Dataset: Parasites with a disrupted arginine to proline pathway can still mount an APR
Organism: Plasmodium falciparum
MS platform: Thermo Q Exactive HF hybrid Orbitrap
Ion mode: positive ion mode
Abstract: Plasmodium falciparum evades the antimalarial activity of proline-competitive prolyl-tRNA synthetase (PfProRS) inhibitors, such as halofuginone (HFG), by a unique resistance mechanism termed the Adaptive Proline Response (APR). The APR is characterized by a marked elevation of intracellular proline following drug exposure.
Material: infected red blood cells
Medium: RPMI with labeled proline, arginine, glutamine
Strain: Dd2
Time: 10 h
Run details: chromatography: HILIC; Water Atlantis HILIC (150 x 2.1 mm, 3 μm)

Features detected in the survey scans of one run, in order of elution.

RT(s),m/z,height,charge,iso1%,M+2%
235,195.088,1.0e6,-,-,-
235,216.085,6.8e5,-,-,-
236,250.987,1.5e6,-,-,-
236,118.065,5.4e5,-,-,-
236,158.027,1.1e6,-,-,-
237,100.075,3.4e6,-,-,-
237,632.170,1.0e6,-,-,-
237,151.096,1.0e6,-,-,-
237,197.173,4.4e5,-,-,-
237,187.225,1.1e6,-,-,-
238,685.173,7.2e5,1,42,-
238,151.096,1.7e6,-,-,-
238,158.027,1.2e6,-,-,-
239,114.091,1.2e6,-,-,-
239,633.173,4.1e5,-,-,-
239,151.096,2.0e6,-,-,-
239,102.128,4.6e5,-,-,-
239,158.027,1.2e6,-,-,-
241,100.075,3.4e6,-,-,-
241,158.027,1.3e6,-,-,-
241,692.227,9.3e5,1,43,11
241,745.231,6.3e5,1,47,31
241,199.189,5.8e5,1,7,-
241,141.000,4.4e5,-,-,-
241,151.096,2.4e6,-,-,-
242,216.085,8.0e5,-,-,-
242,194.067,6.3e5,-,-,-
242,100.075,3.2e6,-,-,-
244,158.027,1.2e6,-,-,-
244,118.065,5.7e5,-,-,-
244,102.128,4.1e5,-,-,-
244,194.067,7.8e5,-,-,-
244,197.173,4.3e5,-,-,-
245,196.169,3.4e6,-,-,-
246,102.128,4.0e5,-,-,-
246,196.169,3.2e6,1,14,-
246,151.096,2.7e6,1,7,-
246,250.987,1.6e6,-,-,-
246,265.003,7.5e5,1,4,-
246,168.123,4.0e5,-,-,-
247,194.067,9.1e5,-,-,-
247,199.189,6.0e5,-,-,-
248,151.096,2.4e6,-,-,-
249,250.987,1.7e6,-,-,-
249,279.093,1.1e6,1,19,2
249,139.050,5.5e5,-,-,-
250,187.225,1.8e6,-,-,-
250,100.076,3.1e6,-,-,-
250,196.169,3.3e6,-,-,-
250,199.188,6.6e5,-,-,-
251,179.040,4.4e5,-,-,-
251,100.075,3.2e6,-,-,-
251,121.040,6.5e5,-,-,-
251,118.065,4.8e5,-,-,-
252,250.987,1.6e6,-,-,-
252,121.040,8.7e5,-,-,-
253,139.050,1.5e6,1,7,1
253,141.000,5.6e5,-,-,-
254,158.027,1.5e6,-,-,-
254,196.169,3.2e6,-,-,-
254,279.093,9.3e5,-,-,-
254,664.197,5.0e5,1,44,10
254,139.050,1.7e6,-,-,-
254,121.040,1.1e6,1,7,-
254,130.159,4.8e5,-,-,-
255,100.075,3.0e6,-,-,-
256,158.027,1.4e6,-,-,-
256,118.065,6.4e5,-,-,-
256,139.050,1.5e6,-,-,-
256,671.158,9.1e5,1,40,32
256,199.189,5.3e5,1,6,-
257,618.154,2.0e6,1,39,7
257,654.132,1.5e6,1,37,32
257,250.987,1.4e6,-,-,-
257,179.040,5.2e5,-,-,-
257,195.088,5.2e5,-,-,-
258,158.027,1.4e6,-,-,-
258,664.160,1.3e6,1,36,9
258,717.163,8.0e5,1,38,29
258,141.000,5.0e5,-,-,-
258,700.137,4.6e5,1,34,-
259,195.123,1.9e6,-,-,-
259,177.043,5.7e5,-,-,-
259,179.040,5.6e5,-,-,-
260,125.090,1.2e6,-,-,-
260,196.170,3.2e6,-,-,-
260,100.076,3.1e6,-,-,-
260,130.159,7.8e5,-,-,-
261,141.000,6.8e5,-,-,-
261,196.169,3.2e6,1,1,-
262,195.123,2.9e6,-,-,-
262,118.065,7.4e5,-,-,-
262,100.076,2.9e6,-,-,-
263,650.181,3.3e6,1,40,-
263,100.075,3.1e6,-,-,-
263,704.187,6.5e5,-,-,-
263,705.180,5.0e5,1,38,-
263,196.169,3.1e6,1,14,-
263,686.157,4.0e5,1,32,-
264,158.027,2.0e6,-,-,-
264,216.085,1.1e6,-,-,-
264,703.184,1.7e6,-,-,-
264,130.159,1.0e6,-,-,-
265,196.170,3.0e6,-,-,-
265,250.987,1.2e6,-,-,-
265,118.065,7.5e5,-,-,-
265,136.062,5.6e5,1,8,-
265,195.123,3.4e6,1,9,-
266,141.000,8.0e5,-,-,-
266,118.065,9.1e5,-,-,-
267,199.189,4.9e5,1,8,-
267,130.159,1.4e6,-,-,-
267,141.000,7.4e5,-,-,-
267,177.043,5.7e5,-,-,-
268,314.091,3.4e6,1,13,5
268,179.040,5.9e5,-,-,-
268,196.169,3.1e6,-,-,-
268,288.289,2.5e6,-,-,-
268,250.987,1.3e6,-,-,-
268,136.062,6.5e5,-,-,-
268,100.075,3.1e6,-,-,-
268,199.188,6.3e5,-,-,-
268,177.043,5.2e5,-,-,-
269,216.085,1.3e6,-,-,-
269,125.091,1.0e6,1,4,-
269,118.065,9.7e5,-,-,-
270,158.027,2.3e6,-,-,-
270,216.085,1.4e6,-,-,-
270,141.000,8.0e5,-,-,-
270,100.075,3.1e6,-,-,-
270,118.065,9.5e5,-,-,-
270,179.040,5.2e5,-,-,-
271,288.289,3.4e6,-,-,-
271,196.169,3.0e6,-,-,-
271,158.027,2.2e6,-,-,-
272,125.090,1.0e6,-,-,-
272,141.000,7.8e5,-,-,-
272,196.169,3.1e6,-,-,-
273,195.088,5.6e5,-,-,-
273,179.040,4.9e5,-,-,-
274,141.000,9.1e5,-,-,-
274,158.027,2.4e6,-,-,-
274,216.085,1.4e6,-,-,-
274,80.948,4.6e5,-,-,-
275,118.065,9.8e5,-,-,-
275,250.987,1.0e6,-,-,-
275,214.093,4.3e5,-,-,-
275,118.065,1.2e6,-,-,-
276,158.027,2.6e6,-,-,-
276,125.090,9.7e5,-,-,-
276,195.088,5.6e5,-,-,-
276,196.169,3.0e6,1,1,-
276,118.065,1.1e6,-,-,-
277,141.000,1.0e6,-,-,-
277,199.189,6.0e5,1,7,-
277,100.076,3.2e6,-,-,-
277,195.088,6.4e5,-,-,-
278,196.169,3.1e6,-,-,-
278,216.085,1.4e6,-,-,-
278,118.065,1.2e6,-,-,-
279,196.169,3.3e6,-,-,-
279,250.987,1.0e6,-,-,-
279,100.075,3.2e6,-,-,-
279,130.159,2.9e6,-,-,-
279,139.050,8.2e5,1,7,-
279,195.088,6.7e5,-,-,-
280,141.000,9.5e5,-,-,-
280,158.027,2.9e6,-,-,-
280,216.085,1.5e6,-,-,-
280,625.518,4.5e5,-,-,-
280,550.628,6.4e5,1,46,9
280,139.050,9.0e5,-,-,-
281,186.217,4.8e5,-,-,-
281,158.027,2.9e6,-,-,-
281,141.000,9.9e5,-,-,-
281,216.085,1.5e6,-,-,-
282,100.076,2.8e6,-,-,-
282,141.000,9.5e5,-,-,-
283,601.518,3.9e6,1,42,-
283,599.503,1.8e6,1,43,-
283,139.050,1.3e6,1,8,-
283,225.098,7.9e5,-,-,-
283,135.067,4.5e5,-,-,-
283,130.050,4.1e5,-,-,-
285,141.000,1.0e6,-,-,-
285,573.487,6.3e5,1,40,-
285,244.263,1.2e6,-,-,-
285,575.502,2.1e6,1,36,-
285,313.273,1.5e6,-,-,-
286,250.987,7.9e5,-,-,-
286,150.055,4.1e5,-,-,-
286,196.169,3.1e6,-,-,-
286,577.518,2.3e6,1,38,8
286,186.216,6.1e5,-,-,-
286,195.088,5.7e5,-,-,-
287,130.159,3.8e6,-,-,-
287,118.065,1.2e6,-,-,-
287,326.377,7.3e5,1,23,-
287,158.027,3.0e6,-,-,-
288,186.217,6.7e5,-,-,-
288,202.216,1.7e6,-,-,-
288,244.263,1.3e6,-,-,-
288,304.284,4.7e5,-,-,-
289,298.346,1.1e6,1,22,-
289,358.331,5.4e5,-,-,-
289,366.291,1.3e6,1,27,26
289,118.065,1.2e6,-,-,-
289,316.284,3.9e5,-,-,-
289,83.081,1.6e6,-,-,-
289,186.216,8.8e5,-,-,-
289,256.299,5.4e5,1,16,-
289,83.332,4.1e5,-,-,-
290,83.082,1.2e6,-,-,-
290,270.315,4.5e5,1,28,-
290,141.000,1.0e6,-,-,-
290,91.054,1.7e6,-,-,-
290,76.073,2.1e6,-,-,-
291,76.074,2.9e6,-,-,-
291,305.298,1.9e6,1,16,-
291,91.053,9.1e5,1,10,-
291,305.292,6.9e5,-,-,-
291,76.324,5.5e5,-,-,-
291,76.074,4.0e6,-,-,-
291,91.054,2.8e6,1,8,-
291,338.260,2.0e6,1,24,30
291,348.325,9.5e5,1,24,-
291,76.325,8.5e5,-,-,-
291,380.270,4.6e5,1,40,-
291,134.096,4.5e5,-,-,-
291,330.314,4.4e5,-,-,-
291,186.224,1.7e6,-,-,-
292,374.341,4.1e6,1,25,3
292,196.169,3.0e6,-,-,-
292,499.056,7.6e5,-,-,-
292,287.043,4.3e5,-,-,-
292,286.273,5.3e5,-,-,-
292,331.303,4.4e5,-,-,-
292,100.075,2.9e6,-,-,-
292,158.027,2.6e6,-,-,-
292,320.294,2.0e6,1,25,-
292,244.263,1.6e6,-,-,-
292,118.065,1.2e6,-,-,-
292,272.294,6.9e5,1,20,-
293,202.216,2.6e6,-,-,-
293,276.268,8.8e5,1,19,-
293,497.059,6.0e5,-,-,-
293,501.053,5.1e5,-,-,-
293,376.356,4.2e5,1,27,-
293,330.299,2.0e6,-,-,-
293,300.289,1.4e6,1,21,32
294,118.065,9.5e5,-,-,-
294,141.000,8.8e5,-,-,-
294,239.148,1.3e6,-,-,-
294,196.169,2.9e6,-,-,-
295,198.185,4.1e6,-,-,-
295,158.027,2.3e6,-,-,-
295,216.085,1.4e6,-,-,-
295,118.065,1.1e6,1,12,-
295,168.065,8.8e5,1,12,-
295,164.056,8.8e5,-,-,-
295,244.263,1.9e6,1,19,-
295,187.144,6.2e5,1,11,-
296,187.225,4.1e6,-,-,-
296,168.065,9.0e5,-,-,-
296,150.055,5.8e5,1,12,-
296,198.128,5.2e5,1,14,-
296,100.075,2.9e6,-,-,-
296,144.982,1.1e6,-,-,-
296,179.040,6.1e5,-,-,-
296,146.980,4.8e5,-,-,-
297,168.065,8.4e5,-,-,-
298,141.000,8.3e5,-,-,-
298,118.065,9.2e5,-,-,-
298,131.162,6.3e5,-,-,-
298,100.075,2.7e6,-,-,-
298,177.043,6.3e5,-,-,-
299,144.982,1.5e6,-,-,-
299,146.980,7.2e5,1,4,-
299,179.040,6.2e5,-,-,-
299,442.059,4.2e5,-,-,-
299,165.113,4.7e5,-,-,-
300,138.043,6.4e5,-,-,-
301,158.027,2.2e6,1,7,-
301,165.113,5.8e5,-,-,-
301,216.085,1.2e6,-,-,-
301,130.159,1.1e6,-,-,-
301,102.128,4.1e5,-,-,-
302,138.043,7.9e5,-,-,-
302,165.113,6.9e5,-,-,-
302,100.075,2.6e6,-,-,-
302,179.040,6.4e5,-,-,-
303,124.087,4.0e6,-,-,-
303,196.170,2.7e6,-,-,-
303,444.056,1.1e6,-,-,-
303,715.062,1.1e6,-,-,-
303,711.068,1.0e6,-,-,-
303,118.065,7.3e5,-,-,-
303,199.189,5.5e5,-,-,-
303,138.049,2.8e6,-,-,-
303,141.000,7.5e5,-,-,-
303,216.085,1.2e6,-,-,-
303,288.289,2.0e6,-,-,-
304,138.049,2.8e6,-,-,-
304,141.000,7.3e5,-,-,-
304,138.043,6.2e5,-,-,-
304,102.128,5.5e5,-,-,-
304,199.188,5.2e5,1,8,-
305,177.043,6.4e5,-,-,-
306,141.000,6.0e5,-,-,-
306,102.128,4.8e5,-,-,-
306,143.118,8.1e5,-,-,-
306,122.097,6.2e5,-,-,-
306,124.087,3.6e6,-,-,-
307,709.071,5.0e5,-,-,-
307,336.052,1.0e6,-,-,-
307,342.043,7.5e5,-,-,-
307,179.040,6.6e5,-,-,-
307,143.118,9.5e5,1,8,-
307,391.053,4.8e5,-,-,-
307,187.225,4.4e5,-,-,-
308,179.040,7.0e5,-,-,-
309,198.185,3.5e6,-,-,-
309,713.065,1.2e6,-,-,-
309,122.097,7.1e5,1,10,-
309,177.043,6.9e5,-,-,-
309,338.049,2.1e6,-,-,-
309,340.046,1.6e6,-,-,-
309,446.053,1.2e6,-,-,-
309,448.050,7.9e5,-,-,-
309,285.046,6.4e5,-,-,-
309,717.059,5.6e5,-,-,-
309,393.050,4.9e5,-,-,-
309,283.049,4.4e5,-,-,-
310,137.046,3.1e6,-,-,-
310,196.169,2.3e6,-,-,-
310,165.113,9.3e5,-,-,-
310,118.065,7.6e5,-,-,-
310,718.537,7.2e5,1,42,-
310,720.553,5.4e5,1,39,9
311,692.521,1.3e6,1,39,8
311,165.113,9.1e5,-,-,-
311,690.505,5.4e5,1,43,-
312,651.534,7.8e5,1,49,-
312,790.557,3.4e6,1,46,-
312,625.518,2.8e6,1,43,-
312,339.288,2.2e6,1,26,-
312,773.531,1.5e6,-,-,-
312,597.487,1.4e6,1,44,-
312,623.502,1.0e6,1,52,-
312,165.113,7.7e5,-,-,-
312,173.021,7.7e5,-,-,-
312,337.273,6.3e5,1,23,-
312,98.984,5.2e5,-,-,-
312,653.550,5.1e5,1,54,-
312,261.036,5.1e5,-,-,-
312,587.503,4.2e5,1,47,-
312,493.292,4.1e5,1,29,-
313,573.487,2.8e6,1,36,-
313,775.546,2.5e6,1,48,-
313,749.531,2.5e6,1,43,11
313,627.534,2.0e6,1,45,-
313,549.487,1.9e6,1,39,4
313,591.534,1.8e6,1,37,11
313,589.518,1.5e6,1,39,-
313,563.502,1.1e6,1,39,-
313,794.590,1.1e6,-,-,-
313,762.525,7.2e5,-,-,-
313,313.273,4.9e5,1,21,-
313,629.551,4.2e5,1,58,-
313,475.281,4.0e5,1,29,-
313,764.542,2.2e6,1,51,-
313,788.542,1.9e6,1,41,-
313,747.516,1.1e6,1,46,-
313,771.515,1.0e6,1,57,-
313,774.534,6.5e5,-,-,-
313,777.564,5.8e5,1,68,-
313,493.388,5.2e5,1,31,-
313,795.593,4.8e5,1,26,-
313,786.526,4.1e5,1,50,-
314,268.103,2.3e6,1,10,-
314,198.185,4.1e6,1,15,-
314,196.169,2.7e6,-,-,-
315,141.000,7.2e5,-,-,-
315,196.170,2.9e6,-,-,-
315,186.221,2.1e6,-,-,-
315,158.027,1.9e6,-,-,-
315,250.987,1.1e6,-,-,-
315,616.175,9.6e5,1,39,-
315,283.174,5.3e5,-,-,-
316,216.085,1.2e6,-,-,-
316,300.201,7.1e5,1,13,-
316,102.128,4.0e5,-,-,-
317,100.075,3.2e6,-,-,-
317,216.085,1.2e6,-,-,-
318,196.169,3.2e6,-,-,-
319,137.046,3.9e6,-,-,-
319,186.222,1.5e6,-,-,-
320,223.081,4.0e5,-,-,-
320,196.170,3.3e6,-,-,-
320,250.987,1.5e6,-,-,-
